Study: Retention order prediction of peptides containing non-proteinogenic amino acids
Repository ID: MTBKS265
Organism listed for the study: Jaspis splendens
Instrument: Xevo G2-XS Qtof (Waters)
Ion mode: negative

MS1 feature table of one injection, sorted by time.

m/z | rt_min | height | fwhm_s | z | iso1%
421.797 | 12.90 | 3.1e2 | 1 | - | -
100.935 | 12.90 | 4.6e2 | 1 | - | -
229.938 | 12.90 | 3.8e2 | 1 | - | -
117.927 | 12.90 | 2.7e2 | 1 | - | -
475.819 | 12.90 | 3.1e2 | 1 | - | -
143.959 | 12.91 | 4.4e2 | 1 | - | -
316.868 | 12.91 | 4.4e2 | 0 | - | -
158.941 | 12.91 | 2.8e2 | 1 | - | -
362.875 | 12.91 | 4.8e2 | 1 | - | -
257.859 | 12.91 | 4.9e2 | 1 | - | -
362.889 | 12.91 | 2.9e2 | 2 | - | -
136.910 | 12.91 | 2.9e2 | 1 | - | -
101.942 | 12.92 | 3.2e2 | 1 | - | -
141.937 | 12.92 | 6.2e2 | 2 | - | -
349.867 | 12.92 | 4.2e2 | 2 | - | -
305.864 | 12.92 | 3.4e2 | 2 | - | -
304.874 | 12.92 | 3.5e2 | 1 | - | -
257.862 | 12.92 | 3.1e2 | 0 | - | -
391.876 | 12.92 | 2.8e2 | 1 | - | -
203.940 | 12.93 | 6.0e2 | 1 | - | -
159.949 | 12.93 | 3.7e2 | 1 | - | -
259.877 | 12.94 | 2.7e2 | 1 | - | -
316.872 | 12.94 | 5.5e2 | 3 | - | -
145.939 | 12.94 | 2.7e2 | 1 | - | -
336.856 | 12.94 | 4.1e2 | 1 | - | -
257.857 | 12.94 | 3.2e2 | 2 | - | -
262.858 | 12.94 | 2.7e2 | 2 | - | -
362.875 | 12.95 | 3.8e2 | 1 | - | -
141.933 | 12.95 | 3.3e2 | 0 | - | -
349.870 | 12.95 | 3.4e2 | 1 | - | -
101.944 | 12.95 | 3.1e2 | 1 | - | -
188.944 | 12.95 | 3.7e2 | 1 | - | -
259.873 | 12.95 | 3.4e2 | 1 | - | -
232.930 | 12.96 | 6.2e2 | 1 | - | -
144.946 | 12.96 | 2.9e2 | 0 | - | -
307.857 | 12.96 | 4.7e2 | 4 | - | -
305.865 | 12.96 | 3.1e2 | 1 | - | -
344.871 | 12.96 | 3.5e2 | 1 | - | -
144.927 | 12.96 | 3.0e2 | 1 | - | -
203.934 | 12.96 | 3.0e2 | 2 | - | -
188.940 | 12.96 | 2.8e2 | 1 | - | -
420.793 | 12.96 | 4.2e2 | 2 | - | -
263.865 | 12.96 | 3.4e2 | 1 | - | -
233.931 | 12.96 | 3.1e2 | 1 | - | -
307.854 | 12.97 | 3.7e2 | 1 | - | -
453.789 | 12.97 | 3.7e2 | 1 | - | -
274.855 | 12.97 | 3.2e2 | 3 | - | -
101.943 | 12.98 | 3.2e2 | 2 | - | -
135.902 | 12.98 | 2.8e2 | 2 | - | -
305.868 | 12.98 | 3.1e2 | 3 | - | -
239.909 | 12.98 | 2.7e2 | 2 | - | -
336.872 | 12.98 | 4.0e2 | 2 | - | -
188.947 | 12.98 | 3.8e2 | 2 | - | -
297.835 | 13.01 | 3.0e2 | 2 | - | -
259.867 | 13.01 | 2.7e2 | 2 | - | -
262.860 | 13.01 | 5.7e2 | 1 | - | -
352.855 | 13.01 | 4.7e2 | 2 | - | -
263.870 | 13.01 | 6.0e2 | 3 | - | -
261.852 | 13.01 | 2.9e2 | 2 | - | -
125.870 | 13.02 | 3.2e2 | 1 | - | -
203.940 | 13.02 | 3.1e2 | 1 | - | -
307.846 | 13.02 | 4.1e2 | 1 | - | -
173.873 | 13.02 | 3.8e2 | 5 | - | -
218.870 | 13.02 | 2.8e2 | 0 | - | -
125.876 | 13.02 | 4.4e2 | 1 | - | -
350.860 | 13.03 | 2.7e2 | 1 | - | -
207.929 | 13.03 | 3.0e2 | 1 | - | -
297.829 | 13.03 | 3.6e2 | 1 | - | -
239.903 | 13.03 | 4.6e2 | 0 | - | -
303.866 | 13.03 | 4.1e2 | 1 | - | -
274.866 | 13.04 | 2.7e2 | 1 | - | -
498.794 | 13.04 | 2.8e2 | 1 | - | -
469.783 | 13.04 | 2.8e2 | 1 | - | -
135.899 | 13.04 | 2.6e2 | 2 | - | -
262.863 | 13.04 | 4.5e2 | 1 | - | -
420.795 | 13.04 | 4.0e2 | 1 | - | -
146.947 | 13.04 | 2.8e2 | 1 | - | -
453.786 | 13.04 | 3.0e2 | 0 | - | -
136.908 | 13.05 | 2.7e2 | 1 | - | -
336.862 | 13.05 | 2.8e2 | 2 | - | -
136.911 | 13.05 | 3.7e2 | 1 | - | -
465.785 | 13.06 | 2.8e2 | 1 | - | -
135.902 | 13.06 | 4.3e2 | 1 | - | -
125.872 | 13.06 | 3.0e2 | 2 | - | -
136.908 | 13.07 | 3.2e2 | 1 | - | -
262.859 | 13.07 | 4.6e2 | 1 | - | -
305.866 | 13.08 | 3.2e2 | 1 | - | -
352.844 | 13.08 | 5.0e2 | 1 | - | -
297.832 | 13.08 | 3.7e2 | 2 | - | -
218.869 | 13.08 | 2.7e2 | 2 | - | -
453.791 | 13.08 | 3.1e2 | 3 | - | -
217.865 | 13.08 | 5.9e2 | 2 | - | -
173.875 | 13.08 | 3.4e2 | 1 | - | -
274.860 | 13.08 | 2.8e2 | 2 | - | -
157.934 | 13.09 | 3.2e2 | 1 | - | -
262.858 | 13.09 | 4.0e2 | 1 | - | -
261.851 | 13.09 | 3.2e2 | 2 | - | -
239.902 | 13.09 | 3.9e2 | 2 | - | -
217.861 | 13.10 | 6.2e2 | 3 | - | -
453.785 | 13.10 | 2.8e2 | 1 | - | -
135.906 | 13.10 | 3.6e2 | 2 | - | -
308.855 | 13.11 | 2.8e2 | 1 | - | -
116.936 | 13.11 | 4.8e2 | 1 | - | -
207.930 | 13.11 | 4.2e2 | 1 | - | -
102.953 | 13.11 | 3.7e2 | 1 | - | -
469.783 | 13.11 | 2.7e2 | 0 | - | -
217.877 | 13.12 | 2.7e2 | 1 | - | -
498.782 | 13.12 | 4.8e2 | 2 | - | -
336.858 | 13.12 | 2.8e2 | 3 | - | -
190.928 | 13.13 | 6.1e2 | 2 | - | -
469.793 | 13.13 | 2.8e2 | 1 | - | -
207.932 | 13.13 | 3.6e2 | 1 | - | -
102.946 | 13.13 | 6.5e2 | 1 | - | -
187.937 | 13.14 | 4.7e2 | 2 | - | -
231.930 | 13.14 | 4.0e2 | 1 | - | -
303.862 | 13.14 | 3.1e2 | 1 | - | -
135.903 | 13.14 | 2.7e2 | 2 | - | -
498.793 | 13.14 | 3.3e2 | 2 | - | -
297.827 | 13.14 | 3.2e2 | 1 | - | -
274.870 | 13.14 | 2.8e2 | 1 | - | -
231.938 | 13.14 | 3.1e2 | 1 | - | -
135.897 | 13.14 | 3.0e2 | 1 | - | -
262.859 | 13.15 | 4.9e2 | 2 | - | -
263.874 | 13.15 | 3.2e2 | 1 | - | -
453.787 | 13.15 | 4.3e2 | 2 | - | -
350.859 | 13.15 | 2.9e2 | 2 | - | -
101.943 | 13.15 | 6.0e2 | 1 | - | -
218.867 | 13.16 | 3.1e2 | 2 | - | -
207.937 | 13.16 | 5.9e2 | 1 | - | -
117.936 | 13.16 | 2.9e2 | 0 | - | -
342.825 | 13.16 | 2.9e2 | 3 | - | -
217.859 | 13.17 | 4.5e2 | 1 | - | -
135.900 | 13.17 | 3.3e2 | 2 | - | -
136.908 | 13.17 | 2.7e2 | 1 | - | -
173.872 | 13.17 | 3.3e2 | 1 | - | -
469.775 | 13.18 | 4.8e2 | 1 | - | -
215.869 | 13.18 | 3.4e2 | 1 | - | -
453.780 | 13.18 | 3.3e2 | 1 | - | -
263.866 | 13.18 | 6.5e2 | 3 | - | -
350.860 | 13.18 | 2.9e2 | 1 | - | -
157.928 | 13.18 | 3.2e2 | 1 | - | -
101.947 | 13.18 | 3.5e2 | 1 | - | -
453.788 | 13.19 | 2.9e2 | 1 | - | -
207.934 | 13.19 | 4.7e2 | 1 | - | -
469.796 | 13.19 | 2.7e2 | 1 | - | -
297.827 | 13.19 | 3.5e2 | 2 | - | -
336.860 | 13.20 | 3.2e2 | 2 | - | -
135.907 | 13.20 | 3.2e2 | 1 | - | -
239.902 | 13.21 | 2.8e2 | 2 | - | -
91.003 | 13.21 | 6.2e2 | 1 | - | -
101.938 | 13.21 | 5.6e2 | 1 | - | -
453.792 | 13.22 | 4.5e2 | 0 | - | -
116.934 | 13.22 | 5.9e2 | 1 | - | -
136.909 | 13.22 | 3.9e2 | 1 | - | -
207.931 | 13.22 | 5.4e2 | 2 | - | -
218.866 | 13.22 | 2.7e2 | 1 | - | -
303.869 | 13.22 | 4.5e2 | 1 | - | -
102.952 | 13.23 | 6.4e2 | 1 | - | -
297.832 | 13.23 | 4.1e2 | 1 | - | -
217.857 | 13.23 | 4.2e2 | 1 | - | -
187.945 | 13.23 | 4.1e2 | 1 | - | -
453.788 | 13.23 | 4.1e2 | 1 | - | -
207.937 | 13.24 | 4.6e2 | 1 | - | -
231.934 | 13.24 | 3.8e2 | 2 | - | -
91.000 | 13.24 | 4.0e2 | 0 | - | -
135.903 | 13.24 | 3.8e2 | 1 | - | -
117.930 | 13.25 | 2.9e2 | 1 | - | -
91.002 | 13.25 | 5.2e2 | 1 | - | -
187.946 | 13.25 | 4.1e2 | 1 | - | -
207.933 | 13.25 | 3.6e2 | 1 | - | -
498.783 | 13.25 | 3.9e2 | 1 | - | -
498.793 | 13.26 | 3.6e2 | 1 | - | -
125.873 | 13.26 | 3.5e2 | 1 | - | -
207.839 | 13.26 | 4.1e2 | 1 | - | -
125.877 | 13.26 | 3.5e2 | 1 | - | -
262.859 | 13.26 | 3.3e2 | 1 | - | -
217.862 | 13.27 | 6.4e2 | 2 | - | -
262.863 | 13.27 | 2.7e2 | 1 | - | -
116.932 | 13.27 | 5.3e2 | 1 | - | -
297.830 | 13.27 | 3.7e2 | 1 | - | -
263.868 | 13.28 | 5.1e2 | 3 | - | -
127.867 | 13.28 | 3.0e2 | 1 | - | -
336.864 | 13.28 | 2.7e2 | 1 | - | -
498.782 | 13.28 | 3.2e2 | 1 | - | -
207.932 | 13.28 | 3.2e2 | 2 | - | -
305.862 | 13.28 | 2.9e2 | 1 | - | -
297.822 | 13.28 | 2.7e2 | 1 | - | -
218.868 | 13.28 | 2.6e2 | 1 | - | -
135.908 | 13.29 | 2.6e2 | 0 | - | -
239.902 | 13.29 | 3.0e2 | 1 | - | -
136.915 | 13.29 | 3.0e2 | 1 | - | -
297.827 | 13.30 | 2.8e2 | 1 | - | -
190.929 | 13.30 | 6.5e2 | 3 | - | -
231.932 | 13.30 | 3.5e2 | 1 | - | -
336.858 | 13.30 | 3.1e2 | 2 | - | -
274.864 | 13.31 | 2.8e2 | 1 | - | -
135.902 | 13.31 | 3.3e2 | 2 | - | -
262.858 | 13.31 | 4.8e2 | 1 | - | -
125.872 | 13.31 | 4.5e2 | 1 | - | -
102.954 | 13.31 | 5.0e2 | 1 | - | -
